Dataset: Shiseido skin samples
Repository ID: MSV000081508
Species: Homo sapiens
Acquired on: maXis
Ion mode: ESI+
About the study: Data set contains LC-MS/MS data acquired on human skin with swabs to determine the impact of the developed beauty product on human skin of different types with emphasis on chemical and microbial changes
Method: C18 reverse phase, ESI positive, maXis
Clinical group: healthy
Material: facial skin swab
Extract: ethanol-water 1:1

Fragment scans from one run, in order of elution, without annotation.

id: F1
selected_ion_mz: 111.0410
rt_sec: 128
peaks:
  79.017: 0.209
  88.024: 0.752
  91.027: 0.410
  97.032: 1.000
  100.034: 0.260
  102.032: 0.129

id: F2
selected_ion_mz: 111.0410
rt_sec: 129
peaks:
  88.025: 0.917
  91.032: 0.562
  92.984: 0.688
  95.966: 0.167
  96.012: 0.549
  99.931: 0.146
  100.028: 1.000

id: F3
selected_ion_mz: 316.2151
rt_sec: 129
peaks:
  102.092: 0.227
  123.117: 0.072
  205.081: 0.076
  225.045: 0.075
  240.921: 0.068
  242.894: 0.067
  260.861: 0.088
  269.921: 0.070
  297.163: 0.081
  316.212: 1.000

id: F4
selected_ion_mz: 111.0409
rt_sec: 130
peaks:
  79.022: 0.369
  87.007: 0.457
  88.024: 0.788
  92.939: 0.258
  92.985: 0.488
  97.031: 1.000
  99.015: 0.415
  109.021: 0.460

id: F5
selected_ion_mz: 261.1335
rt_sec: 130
peaks:
  120.083: 0.022
  154.096: 0.024
  156.138: 0.112
  201.111: 0.045
  237.064: 0.023
  238.076: 0.026
  241.191: 0.023
  248.098: 0.029
  250.039: 0.024
  261.132: 1.000

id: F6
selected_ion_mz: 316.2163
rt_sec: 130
peaks:
  102.092: 0.147
  123.118: 0.100
  124.125: 0.037
  274.916: 0.043
  278.899: 0.059
  279.041: 0.045
  296.914: 0.040
  298.882: 0.039
  313.935: 0.039
  316.213: 1.000

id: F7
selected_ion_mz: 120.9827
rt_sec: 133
peaks:
  84.961: 1.000
  102.015: 0.057
  102.972: 0.546
  120.981: 0.521

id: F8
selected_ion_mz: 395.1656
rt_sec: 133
peaks:
  263.085: 0.114
  307.107: 0.128
  319.932: 0.091
  342.219: 0.090
  351.135: 0.101
  354.063: 0.113
  373.070: 0.090
  384.049: 0.084
  393.171: 0.302
  395.165: 1.000

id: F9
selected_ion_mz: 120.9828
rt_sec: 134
peaks:
  84.960: 1.000
  85.967: 0.040
  102.971: 0.654
  102.995: 0.053
  120.980: 0.575

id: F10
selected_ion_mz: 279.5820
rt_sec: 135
peaks:
  97.969: 0.400
  174.117: 0.462
  185.082: 0.385
  209.068: 0.397
  259.065: 0.482
  260.909: 0.435
  268.076: 1.000
  269.918: 0.574
  270.918: 0.468
  277.075: 0.753

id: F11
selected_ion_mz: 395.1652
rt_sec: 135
peaks:
  117.996: 0.085
  171.076: 0.101
  207.057: 0.103
  234.869: 0.086
  238.113: 0.097
  246.871: 0.115
  307.108: 0.125
  351.121: 0.090
  393.176: 0.140
  395.165: 1.000

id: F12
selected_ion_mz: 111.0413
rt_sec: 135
peaks:
  74.978: 0.611
  88.023: 0.770
  92.948: 0.482
  97.031: 1.000
  99.023: 0.921
  100.034: 0.734

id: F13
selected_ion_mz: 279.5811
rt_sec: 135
peaks:
  185.082: 0.944
  233.072: 0.477
  236.950: 0.336
  242.898: 0.355
  251.081: 0.676
  252.087: 0.360
  259.063: 0.888
  268.070: 0.409
  269.935: 0.377
  277.078: 1.000

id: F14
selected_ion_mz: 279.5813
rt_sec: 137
peaks:
  136.060: 0.186
  153.053: 0.300
  183.076: 0.189
  185.081: 0.459
  219.022: 0.311
  224.892: 0.297
  241.931: 0.178
  259.066: 0.514
  268.071: 1.000
  277.078: 0.533

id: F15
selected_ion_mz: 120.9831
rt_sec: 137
peaks:
  84.961: 1.000
  102.970: 0.623
  102.991: 0.079
  120.983: 0.227

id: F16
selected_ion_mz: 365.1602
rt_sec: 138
peaks:
  89.059: 0.006
  146.077: 0.008
  233.076: 0.008
  251.095: 0.006
  261.180: 0.006
  280.995: 0.007
  294.826: 0.008
  304.088: 0.006
  363.164: 0.025
  365.157: 1.000

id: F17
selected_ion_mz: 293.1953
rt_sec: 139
peaks:
  102.092: 0.727
  123.118: 0.547
  157.080: 0.237
  162.073: 0.222
  180.953: 0.222
  202.109: 1.000
  203.116: 0.220
  228.122: 0.262
  261.918: 0.277
  284.187: 0.281

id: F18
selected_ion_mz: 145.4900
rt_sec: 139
peaks:
  109.046: 0.354
  110.019: 0.335
  115.970: 0.377
  124.970: 0.870
  126.998: 0.428
  129.023: 0.265
  129.160: 0.460
  133.981: 0.363
  142.986: 1.000
  143.984: 0.456

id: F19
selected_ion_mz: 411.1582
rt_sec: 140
peaks:
  189.046: 0.085
  233.072: 0.085
  251.081: 0.060
  277.103: 0.068
  321.122: 0.134
  365.149: 1.000
  366.150: 0.188

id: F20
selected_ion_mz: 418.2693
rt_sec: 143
peaks:
  133.082: 0.086
  177.110: 0.057
  195.128: 0.062
  220.098: 0.085
  295.176: 0.061
  371.855: 0.043
  399.872: 0.045
  401.239: 1.000
  402.244: 0.209
  418.266: 0.109

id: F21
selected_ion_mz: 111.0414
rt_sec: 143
peaks:
  74.975: 0.110
  79.017: 0.256
  82.025: 0.190
  88.025: 1.000
  92.986: 0.115
  97.030: 0.308
  97.127: 0.075
  100.036: 0.234
  109.036: 0.160

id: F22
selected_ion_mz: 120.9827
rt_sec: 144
peaks:
  84.961: 1.000
  86.964: 0.061
  102.969: 0.946
  103.975: 0.068
  120.980: 0.584

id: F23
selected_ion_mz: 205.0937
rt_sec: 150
peaks:
  116.938: 0.044
  137.060: 0.040
  161.069: 0.123
  170.827: 0.047
  183.078: 0.194
  186.965: 0.039
  188.975: 0.037
  198.057: 0.071
  201.988: 0.046
  205.092: 1.000

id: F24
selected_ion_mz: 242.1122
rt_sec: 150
peaks:
  145.076: 0.022
  167.073: 0.015
  177.897: 0.016
  183.056: 0.017
  189.043: 0.037
  198.079: 0.025
  207.054: 0.026
  211.092: 0.027
  220.095: 0.133
  242.110: 1.000

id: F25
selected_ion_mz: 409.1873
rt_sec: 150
peaks:
  136.078: 0.188
  241.955: 0.232
  256.879: 0.214
  334.360: 0.191
  353.347: 0.203
  377.038: 0.214
  387.946: 0.198
  388.896: 0.253
  407.191: 1.000
  409.185: 0.686

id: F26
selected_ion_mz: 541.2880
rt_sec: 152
peaks:
  116.073: 0.028
  208.962: 0.025
  343.097: 0.025
  410.836: 0.026
  426.799: 0.026
  446.877: 0.034
  493.192: 0.044
  498.481: 0.046
  527.005: 0.027
  541.285: 1.000

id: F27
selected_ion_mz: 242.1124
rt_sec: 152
peaks:
  123.120: 0.139
  140.152: 0.069
  152.062: 0.080
  167.064: 0.340
  174.946: 0.069
  194.911: 0.076
  202.101: 0.069
  215.136: 0.126
  227.986: 0.077
  242.109: 1.000

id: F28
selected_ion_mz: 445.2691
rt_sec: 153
peaks:
  101.060: 0.335
  202.115: 0.260
  245.900: 0.262
  351.379: 0.297
  351.883: 0.242
  355.978: 0.246
  415.283: 0.272
  421.395: 0.258
  428.241: 0.337
  445.264: 1.000

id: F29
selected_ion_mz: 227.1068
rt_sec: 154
peaks:
  152.059: 0.008
  161.065: 0.064
  183.078: 0.083
  189.042: 0.025
  196.087: 0.011
  205.092: 0.157
  207.054: 0.035
  227.105: 1.000

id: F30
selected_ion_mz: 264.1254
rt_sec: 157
peaks:
  133.083: 0.052
  167.066: 0.136
  174.077: 0.047
  181.033: 0.044
  198.084: 0.042
  211.092: 0.041
  219.048: 0.059
  244.949: 0.044
  262.109: 0.041
  264.124: 1.000

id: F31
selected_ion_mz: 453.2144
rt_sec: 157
peaks:
  136.089: 0.165
  205.043: 0.140
  293.847: 0.165
  327.203: 0.153
  378.840: 0.171
  398.853: 0.140
  434.850: 0.152
  446.994: 0.146
  451.211: 1.000
  453.214: 0.822

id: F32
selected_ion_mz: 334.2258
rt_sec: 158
peaks:
  160.133: 0.080
  215.127: 0.873
  216.132: 0.144
  247.163: 0.040
  299.895: 0.040
  300.889: 0.035
  334.222: 1.000

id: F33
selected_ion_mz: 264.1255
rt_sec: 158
peaks:
  152.059: 0.060
  167.065: 0.090
  174.073: 0.061
  189.079: 0.069
  198.080: 0.059
  203.054: 0.051
  224.079: 0.052
  233.101: 0.061
  242.106: 0.127
  264.124: 1.000

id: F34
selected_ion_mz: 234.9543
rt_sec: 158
peaks:
  137.061: 0.556
  176.058: 0.568
  185.036: 0.550
  188.988: 0.503
  198.930: 1.000
  202.947: 0.515
  209.939: 0.804
  213.922: 0.556
  217.037: 0.532
  217.066: 0.520

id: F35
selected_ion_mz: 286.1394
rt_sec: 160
peaks:
  176.070: 0.024
  189.043: 0.025
  198.084: 0.036
  207.052: 0.025
  219.052: 0.020
  233.070: 0.028
  233.103: 0.023
  263.089: 0.021
  264.121: 0.116
  286.137: 1.000

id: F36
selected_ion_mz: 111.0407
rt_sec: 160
peaks:
  74.976: 0.223
  79.020: 0.368
  83.000: 0.193
  88.023: 1.000
  97.030: 0.887
  99.015: 0.242
  100.030: 0.359
  108.020: 0.381
  108.957: 0.160

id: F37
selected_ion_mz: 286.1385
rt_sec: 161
peaks:
  189.045: 0.027
  220.098: 0.027
  242.111: 0.058
  255.120: 0.027
  263.075: 0.035
  264.076: 0.023
  264.122: 0.187
  277.071: 0.022
  280.972: 0.023
  286.136: 1.000

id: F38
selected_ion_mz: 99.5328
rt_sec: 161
peaks:
  88.027: 0.386
  90.525: 1.000

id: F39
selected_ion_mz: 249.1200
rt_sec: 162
peaks:
  161.067: 0.059
  183.081: 0.033
  189.044: 0.035
  196.086: 0.015
  205.091: 0.043
  227.104: 0.178
  230.926: 0.018
  231.931: 0.015
  233.068: 0.051
  249.117: 1.000

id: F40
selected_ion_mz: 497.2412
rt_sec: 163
peaks:
  312.169: 0.033
  380.049: 0.039
  419.131: 0.043
  433.676: 0.035
  437.243: 0.033
  470.866: 0.032
  475.434: 0.032
  480.844: 0.040
  495.245: 0.487
  497.239: 1.000

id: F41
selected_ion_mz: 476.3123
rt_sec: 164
peaks:
  213.096: 0.369
  221.141: 0.488
  260.119: 0.710
  268.107: 0.403
  388.168: 0.386
  451.490: 0.358
  459.274: 1.000
  469.424: 0.392
  473.232: 0.351
  474.238: 0.601

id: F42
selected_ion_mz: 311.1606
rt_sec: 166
peaks:
  89.062: 0.084
  221.116: 0.072
  228.908: 0.073
  233.140: 0.100
  268.091: 0.068
  276.910: 0.125
  290.091: 0.074
  294.921: 0.159
  309.153: 0.159
  311.157: 1.000

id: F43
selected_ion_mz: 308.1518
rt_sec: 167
peaks:
  89.058: 0.101
  167.065: 0.057
  242.112: 0.037
  266.076: 0.105
  272.882: 0.058
  286.137: 0.094
  288.134: 0.038
  289.091: 0.040
  306.161: 0.046
  308.148: 1.000

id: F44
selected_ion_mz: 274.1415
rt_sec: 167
peaks:
  89.061: 0.073
  132.061: 0.130
  193.065: 0.232
  219.084: 0.118
  234.953: 0.073
  260.937: 0.106
  263.109: 0.104
  263.145: 0.090
  272.134: 0.230
  274.140: 1.000

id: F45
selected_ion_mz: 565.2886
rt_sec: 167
peaks:
  191.050: 0.091
  237.079: 0.086
  262.918: 0.103
  383.039: 0.090
  395.991: 0.120
  458.872: 0.089
  494.948: 0.104
  503.304: 0.090
  521.305: 0.092
  565.282: 1.000

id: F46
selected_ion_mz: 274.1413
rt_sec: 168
peaks:
  145.058: 0.147
  193.066: 0.214
  198.102: 0.180
  201.911: 0.144
  234.951: 0.201
  243.157: 0.146
  251.952: 0.153
  263.108: 0.194
  272.139: 0.144
  274.139: 1.000

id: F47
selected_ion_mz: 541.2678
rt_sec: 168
peaks:
  244.118: 0.113
  304.877: 0.101
  332.848: 0.103
  359.864: 0.124
  441.506: 0.115
  481.272: 0.247
  482.261: 0.105
  507.505: 0.104
  539.269: 1.000
  541.268: 0.988

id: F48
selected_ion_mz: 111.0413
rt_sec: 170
peaks:
  79.023: 0.059
  88.024: 0.115
  90.116: 0.064
  91.025: 0.101
  97.030: 1.000
  99.015: 0.163
  101.034: 0.044
  108.961: 0.072

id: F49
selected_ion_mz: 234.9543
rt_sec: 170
peaks:
  85.088: 0.186
  112.992: 0.171
  170.967: 0.167
  187.034: 0.137
  202.958: 0.145
  207.049: 0.192
  209.068: 0.131
  216.942: 0.429
  219.052: 0.106
  234.953: 1.000

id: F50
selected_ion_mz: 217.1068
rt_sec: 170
peaks:
  123.108: 0.057
  131.088: 0.063
  169.011: 0.046
  185.097: 0.060
  198.959: 0.119
  199.051: 0.048
  204.084: 0.066
  209.069: 0.132
  210.042: 0.074
  217.107: 1.000

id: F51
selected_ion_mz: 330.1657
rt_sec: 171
peaks:
  157.084: 0.029
  219.051: 0.029
  277.094: 0.029
  285.130: 0.031
  294.917: 0.060
  305.146: 0.035
  306.134: 0.035
  308.149: 0.135
  312.930: 0.036
  330.162: 1.000

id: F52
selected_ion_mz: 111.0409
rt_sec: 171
peaks:
  77.998: 0.631
  81.910: 0.450
  88.024: 1.000
  91.028: 0.838

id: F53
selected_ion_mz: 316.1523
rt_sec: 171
peaks:
  167.069: 0.172
  187.075: 0.175
  233.102: 0.140
  249.111: 0.356
  269.083: 0.213
  279.898: 0.139
  300.040: 0.173
  305.098: 0.394
  314.099: 0.482
  316.149: 1.000

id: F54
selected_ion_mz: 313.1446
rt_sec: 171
peaks:
  89.061: 0.580
  177.111: 0.410
  233.076: 0.453
  253.120: 0.444
  254.077: 0.413
  258.895: 0.997
  265.075: 0.437
  269.114: 0.770
  276.910: 0.780
  294.917: 1.000

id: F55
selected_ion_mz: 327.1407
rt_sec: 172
peaks:
  189.041: 0.062
  190.053: 0.080
  207.055: 0.078
  233.070: 0.164
  233.093: 0.079
  251.076: 0.135
  259.086: 0.063
  277.098: 0.186
  295.107: 0.078
  304.136: 1.000

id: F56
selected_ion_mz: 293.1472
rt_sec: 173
peaks:
  89.066: 0.040
  102.092: 0.054
  157.087: 0.039
  196.082: 0.062
  233.070: 0.119
  251.076: 0.078
  264.908: 0.051
  271.127: 0.094
  277.097: 0.051
  293.144: 1.000

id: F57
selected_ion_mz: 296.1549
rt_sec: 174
peaks:
  102.092: 1.000
  123.121: 0.630
  139.049: 0.586
  216.125: 0.991
  242.139: 0.535
  250.154: 0.677
  250.934: 0.612
  266.953: 0.509
  278.918: 0.604
  287.068: 0.552

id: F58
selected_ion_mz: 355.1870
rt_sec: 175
peaks:
  129.054: 0.050
  234.101: 0.028
  283.753: 0.028
  322.154: 0.031
  332.911: 0.038
  338.168: 0.029
  352.185: 0.031
  352.678: 0.037
  353.175: 0.082
  355.184: 1.000

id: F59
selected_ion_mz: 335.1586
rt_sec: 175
peaks:
  89.060: 0.055
  139.049: 0.054
  216.082: 0.051
  224.073: 0.050
  291.125: 0.064
  292.132: 0.066
  308.912: 0.048
  313.141: 0.135
  321.122: 0.043
  335.156: 1.000

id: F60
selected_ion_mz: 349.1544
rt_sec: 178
peaks:
  207.057: 0.187
  229.145: 1.000
  230.148: 0.277
  251.075: 0.159
  282.097: 0.223
  302.888: 0.214
  326.143: 0.330
  326.659: 0.226
  327.150: 0.309
  330.701: 0.169

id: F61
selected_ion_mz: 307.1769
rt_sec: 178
peaks:
  84.079: 0.353
  133.082: 0.572
  213.031: 0.473
  251.915: 0.343
  271.744: 0.346
  276.145: 0.644
  299.080: 0.346
  299.908: 0.387
  305.050: 0.442
  305.161: 1.000

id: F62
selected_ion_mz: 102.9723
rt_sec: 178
peaks:
  79.020: 0.145
  84.959: 1.000
  84.998: 0.142
  85.062: 0.041
  88.021: 0.104
  95.021: 0.124
  102.971: 0.262

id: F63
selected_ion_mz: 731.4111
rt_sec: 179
peaks:
  309.140: 0.017
  431.807: 0.016
  501.297: 0.019
  513.304: 0.021
  535.295: 0.018
  551.794: 0.018
  564.762: 0.029
  600.776: 0.022
  706.755: 0.017
  731.405: 1.000

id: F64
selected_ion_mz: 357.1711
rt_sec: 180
peaks:
  89.062: 0.081
  123.117: 0.044
  182.078: 0.056
  202.110: 0.086
  216.121: 0.138
  260.109: 0.046
  261.048: 0.044
  331.171: 0.054
  335.160: 0.096
  357.169: 1.000

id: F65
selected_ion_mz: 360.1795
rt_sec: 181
peaks:
  96.052: 0.075
  115.042: 0.078
  174.083: 0.077
  218.082: 0.083
  262.919: 0.091
  271.939: 0.076
  340.892: 0.087
  356.921: 0.083
  358.226: 0.115
  360.176: 1.000

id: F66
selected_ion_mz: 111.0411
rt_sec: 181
peaks:
  74.978: 0.490
  79.018: 0.808
  87.004: 0.740
  88.023: 1.000
  97.028: 0.769

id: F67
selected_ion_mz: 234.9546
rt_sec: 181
peaks:
  109.023: 0.154
  162.099: 0.135
  181.034: 0.140
  198.937: 0.285
  209.068: 0.301
  216.938: 0.198
  217.077: 0.140
  219.040: 0.152
  227.003: 0.164
  234.955: 1.000

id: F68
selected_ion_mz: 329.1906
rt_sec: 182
peaks:
  89.062: 0.582
  133.087: 0.835
  177.111: 0.604
  202.111: 0.680
  215.023: 0.524
  294.920: 1.000
  311.124: 0.733
  312.933: 0.916
  327.203: 0.618
  329.187: 0.671

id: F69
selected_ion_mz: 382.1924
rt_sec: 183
peaks:
  89.059: 0.029
  133.087: 0.027
  213.098: 0.016
  259.117: 0.017
  357.169: 0.026
  372.182: 0.016
  375.199: 0.022
  379.682: 0.060
  380.183: 0.098
  382.189: 1.000

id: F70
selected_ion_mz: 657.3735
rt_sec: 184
peaks:
  157.046: 0.251
  279.003: 0.241
  310.911: 0.260
  355.105: 0.231
  365.681: 0.347
  401.840: 0.325
  474.829: 0.246
  510.783: 0.330
  618.761: 0.281
  657.380: 1.000

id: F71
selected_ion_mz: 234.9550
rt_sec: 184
peaks:
  88.951: 0.239
  180.032: 0.253
  193.944: 0.307
  207.056: 0.299
  213.101: 0.353
  216.942: 0.372
  219.051: 0.424
  226.063: 0.266
  226.126: 0.315
  234.953: 1.000

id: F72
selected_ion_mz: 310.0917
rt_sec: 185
peaks:
  93.072: 0.097
  121.039: 0.090
  167.068: 0.208
  201.036: 0.129
  202.011: 0.102
  214.076: 0.099
  245.875: 0.124
  260.921: 0.085
  282.035: 0.122
  310.089: 1.000

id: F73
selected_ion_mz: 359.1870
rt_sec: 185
peaks:
  89.061: 0.117
  133.087: 0.111
  177.113: 0.051
  233.071: 0.082
  277.100: 0.054
  310.090: 0.126
  319.093: 0.057
  321.121: 0.047
  337.671: 0.054
  359.183: 1.000

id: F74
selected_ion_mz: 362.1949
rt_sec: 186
peaks:
  177.110: 0.041
  184.132: 0.041
  227.061: 0.060
  245.072: 0.061
  272.922: 0.035
  277.115: 0.035
  314.214: 0.040
  359.690: 0.089
  360.179: 0.126
  362.191: 1.000

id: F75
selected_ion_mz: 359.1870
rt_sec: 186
peaks:
  89.062: 0.077
  177.113: 0.107
  195.128: 0.080
  196.084: 0.080
  233.066: 0.095
  277.098: 0.099
  337.173: 0.230
  340.830: 0.078
  351.200: 0.093
  359.186: 1.000

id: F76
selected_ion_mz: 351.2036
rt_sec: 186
peaks:
  89.060: 0.728
  133.088: 1.000
  134.091: 0.876
  166.092: 0.423
  177.111: 0.667
  188.102: 0.556
  215.020: 0.381
  219.118: 0.495
  283.182: 0.432
  349.189: 0.387

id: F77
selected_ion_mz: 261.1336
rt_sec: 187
peaks:
  103.039: 0.027
  179.065: 0.025
  200.042: 0.027
  204.062: 0.028
  237.040: 0.023
  240.088: 0.041
  245.070: 0.083
  249.089: 0.048
  257.069: 0.029
  261.131: 1.000

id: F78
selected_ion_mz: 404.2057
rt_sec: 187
peaks:
  89.061: 0.028
  133.089: 0.020
  259.118: 0.015
  349.173: 0.015
  393.211: 0.025
  393.715: 0.017
  401.697: 0.030
  402.196: 0.053
  402.695: 0.014
  404.201: 1.000

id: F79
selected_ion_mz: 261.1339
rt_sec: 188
peaks:
  187.030: 0.025
  196.094: 0.024
  209.070: 0.024
  231.929: 0.029
  233.910: 0.024
  237.062: 0.049
  245.080: 0.024
  248.950: 0.024
  249.089: 0.086
  261.130: 1.000

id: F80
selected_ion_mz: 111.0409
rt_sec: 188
peaks:
  74.978: 0.625
  89.061: 0.125
  100.033: 0.506
  111.043: 1.000

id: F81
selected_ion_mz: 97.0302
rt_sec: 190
peaks:
  78.997: 1.000

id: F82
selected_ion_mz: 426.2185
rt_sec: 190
peaks:
  126.131: 0.023
  260.906: 0.019
  371.088: 0.017
  401.197: 0.018
  415.225: 0.020
  423.206: 0.016
  423.709: 0.079
  424.210: 0.021
  424.702: 0.024
  426.214: 1.000

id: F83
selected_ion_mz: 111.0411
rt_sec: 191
peaks:
  79.018: 0.720
  88.023: 1.000
  100.032: 0.528

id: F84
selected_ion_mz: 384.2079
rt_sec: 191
peaks:
  133.087: 0.566
  177.113: 1.000
  202.107: 0.447
  207.062: 0.330
  207.103: 0.396
  331.871: 0.374
  344.407: 0.352
  358.032: 0.333
  363.161: 0.333
  375.046: 0.330

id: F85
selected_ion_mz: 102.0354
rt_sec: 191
peaks:
  84.960: 1.000
  84.993: 0.400
  88.017: 0.423

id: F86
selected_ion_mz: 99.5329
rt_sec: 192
peaks:
  88.019: 0.337
  97.010: 0.855
  97.033: 1.000

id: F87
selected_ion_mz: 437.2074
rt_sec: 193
peaks:
  233.068: 0.206
  251.079: 0.195
  277.099: 0.164
  303.111: 0.085
  392.185: 0.130
  392.685: 0.070
  403.205: 0.109
  414.200: 1.000
  414.701: 0.577
  415.206: 0.096

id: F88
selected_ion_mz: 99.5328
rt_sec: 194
peaks:
  79.020: 0.490
  79.058: 0.117
  88.024: 1.000
  97.024: 0.224

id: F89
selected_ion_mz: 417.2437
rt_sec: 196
peaks:
  80.055: 0.088
  89.060: 0.920
  133.087: 1.000
  177.112: 0.281
  188.105: 0.233
  210.115: 0.174
  232.134: 0.143
  233.077: 0.429
  406.261: 0.149
  415.195: 0.193

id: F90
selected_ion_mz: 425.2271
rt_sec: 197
peaks:
  89.061: 0.233
  133.086: 0.149
  177.116: 0.086
  218.100: 0.074
  232.128: 0.087
  233.068: 0.083
  262.124: 0.073
  284.138: 0.062
  417.242: 0.106
  425.223: 1.000

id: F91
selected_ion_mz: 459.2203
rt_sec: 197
peaks:
  89.060: 1.000
  133.088: 0.482
  177.112: 0.298
  207.050: 0.215
  229.887: 0.211
  274.140: 0.224
  304.134: 0.252
  425.725: 0.205
  436.220: 0.741
  436.720: 0.611

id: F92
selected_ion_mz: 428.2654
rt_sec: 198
peaks:
  89.061: 0.397
  90.065: 0.104
  102.068: 0.111
  133.086: 1.000
  134.088: 0.094
  155.100: 0.153
  177.113: 0.699
  199.126: 0.145
  221.140: 0.216
  283.175: 0.100

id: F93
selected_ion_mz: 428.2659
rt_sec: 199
peaks:
  89.060: 0.558
  107.068: 0.140
  133.086: 1.000
  177.113: 0.547
  221.135: 0.151
  243.155: 0.146
  350.107: 0.142
  411.183: 0.159
  420.056: 0.146
  425.246: 0.142

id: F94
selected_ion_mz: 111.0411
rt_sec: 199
peaks:
  88.024: 1.000
  99.010: 0.376
  100.033: 0.510
  109.036: 0.495

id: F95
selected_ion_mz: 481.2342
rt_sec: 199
peaks:
  133.086: 0.372
  207.054: 0.217
  233.071: 0.220
  251.080: 0.254
  274.138: 0.176
  447.234: 0.166
  450.238: 0.172
  458.229: 1.000
  458.729: 0.778
  459.236: 0.231

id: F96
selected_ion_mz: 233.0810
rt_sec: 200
peaks:
  96.081: 0.832
  106.051: 1.000
  163.965: 0.743
  196.914: 0.557
  202.010: 0.619
  205.038: 0.920
  205.050: 0.885
  213.920: 0.770
  216.949: 0.743
  217.210: 0.495

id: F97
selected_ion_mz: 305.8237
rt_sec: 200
peaks:
  95.079: 0.289
  233.070: 0.352
  240.115: 0.260
  247.174: 0.218
  251.076: 0.486
  270.086: 0.242
  271.886: 0.249
  286.936: 0.297
  299.092: 0.284
  305.820: 1.000

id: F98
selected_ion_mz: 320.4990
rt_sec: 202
peaks:
  174.073: 0.534
  196.087: 0.820
  207.054: 0.632
  215.921: 0.694
  232.933: 0.473
  233.070: 1.000
  251.088: 0.469
  252.917: 0.439
  262.121: 0.670
  277.095: 0.520

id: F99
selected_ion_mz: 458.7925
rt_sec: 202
peaks:
  89.061: 0.538
  107.073: 0.156
  133.086: 1.000
  166.086: 0.130
  177.112: 0.239
  188.105: 0.147
  210.118: 0.164
  215.075: 0.118
  399.372: 0.123
  457.233: 0.267

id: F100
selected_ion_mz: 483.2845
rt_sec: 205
peaks:
  89.060: 0.469
  133.087: 1.000
  166.090: 0.226
  177.111: 0.389
  188.102: 0.201
  210.113: 0.160
  232.130: 0.172
  283.175: 0.112
  327.197: 0.120
  483.279: 0.109

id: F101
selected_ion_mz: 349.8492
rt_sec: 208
peaks:
  89.063: 0.274
  133.084: 1.000
  178.117: 0.266
  256.893: 0.242
  262.125: 0.441
  283.172: 0.602
  306.166: 0.242
  308.917: 0.218
  322.891: 0.272
  349.845: 0.927

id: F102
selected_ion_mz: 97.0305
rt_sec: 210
peaks:
  78.996: 1.000
  79.868: 0.141

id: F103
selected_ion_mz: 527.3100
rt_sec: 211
peaks:
  133.089: 1.000
  189.041: 0.625
  221.141: 0.979
  233.139: 0.591
  283.182: 0.983
  466.831: 0.646
  479.447: 0.561
  499.235: 0.586
  509.251: 0.713
  509.617: 0.565

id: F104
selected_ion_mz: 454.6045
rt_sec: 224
peaks:
  89.062: 1.000
  102.070: 0.207
  124.085: 0.223
  133.087: 0.984
  175.098: 0.287
  177.115: 0.393
  219.125: 0.423
  265.177: 0.199
  315.394: 0.253
  327.198: 0.220

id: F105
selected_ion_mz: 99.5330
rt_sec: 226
peaks:
  79.019: 0.450
  88.025: 1.000
  88.046: 0.123
  97.005: 0.166
  97.026: 0.045
  97.058: 0.045

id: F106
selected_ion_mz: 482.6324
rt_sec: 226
peaks:
  89.062: 0.388
  133.087: 0.884
  134.088: 0.165
  168.108: 0.145
  177.113: 1.000
  188.107: 0.134
  199.126: 0.116
  221.140: 0.154
  327.200: 0.114
  446.859: 0.115

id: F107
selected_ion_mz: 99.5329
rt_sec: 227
peaks:
  79.020: 0.401
  80.020: 0.125
  82.069: 0.046
  88.025: 1.000
  97.007: 0.102
  97.028: 0.866

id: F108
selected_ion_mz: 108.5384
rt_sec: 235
peaks:
  77.998: 0.960
  88.024: 0.889
  89.972: 0.627
  99.015: 1.000

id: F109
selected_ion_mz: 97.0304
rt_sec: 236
peaks:
  79.000: 1.000

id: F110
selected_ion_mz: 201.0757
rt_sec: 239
peaks:
  170.966: 0.057
  171.033: 0.113
  171.978: 0.106
  173.095: 0.083
  194.989: 0.039
  201.074: 1.000

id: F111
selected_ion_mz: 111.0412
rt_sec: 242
peaks:
  79.017: 0.201
  79.031: 0.083
  87.004: 0.113
  88.023: 1.000
  97.028: 0.369
  99.013: 0.456
  100.031: 0.263
  108.891: 0.053

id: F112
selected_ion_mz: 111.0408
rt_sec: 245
peaks:
  79.018: 0.804
  87.005: 0.464
  88.024: 1.000
  88.042: 0.457
  91.026: 0.409
  96.013: 0.388
  97.031: 0.313
  99.016: 0.416
  100.031: 0.656
  102.029: 0.485

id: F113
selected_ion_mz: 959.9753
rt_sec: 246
peaks:
  183.059: 0.508
  207.067: 0.477
  354.860: 0.497
  565.495: 0.560
  579.694: 0.461
  700.218: 1.000
  714.727: 0.472
  752.180: 0.601
  815.630: 0.606
  922.035: 0.700

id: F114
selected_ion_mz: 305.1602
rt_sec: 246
peaks:
  177.930: 0.123
  191.058: 0.097
  225.112: 0.103
  251.086: 0.145
  255.127: 0.194
  260.074: 0.088
  286.937: 0.096
  294.930: 0.113
  303.135: 0.204
  305.159: 1.000

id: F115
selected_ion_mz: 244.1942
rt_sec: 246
peaks:
  139.006: 0.817
  175.071: 0.725
  181.128: 0.892
  187.030: 0.675
  194.084: 0.608
  198.186: 0.550
  206.930: 0.750
  221.066: 0.792
  224.114: 0.817
  233.929: 1.000

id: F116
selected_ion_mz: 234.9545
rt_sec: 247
peaks:
  135.079: 0.219
  166.929: 0.247
  200.925: 0.217
  203.020: 0.240
  216.940: 0.294
  217.053: 0.217
  227.107: 0.273
  231.112: 0.304
  231.927: 0.247
  234.952: 1.000

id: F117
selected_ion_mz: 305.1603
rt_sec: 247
peaks:
  135.047: 0.126
  137.059: 0.079
  198.087: 0.094
  240.897: 0.080
  249.905: 0.087
  254.111: 0.093
  286.931: 0.150
  295.157: 0.102
  303.150: 0.078
  305.158: 1.000

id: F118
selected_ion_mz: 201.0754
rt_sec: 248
peaks:
  156.973: 0.040
  174.087: 0.070
  176.986: 0.070
  183.098: 0.059
  183.979: 0.054
  184.981: 0.067
  194.985: 0.046
  196.988: 0.064
  197.131: 0.078
  201.074: 1.000
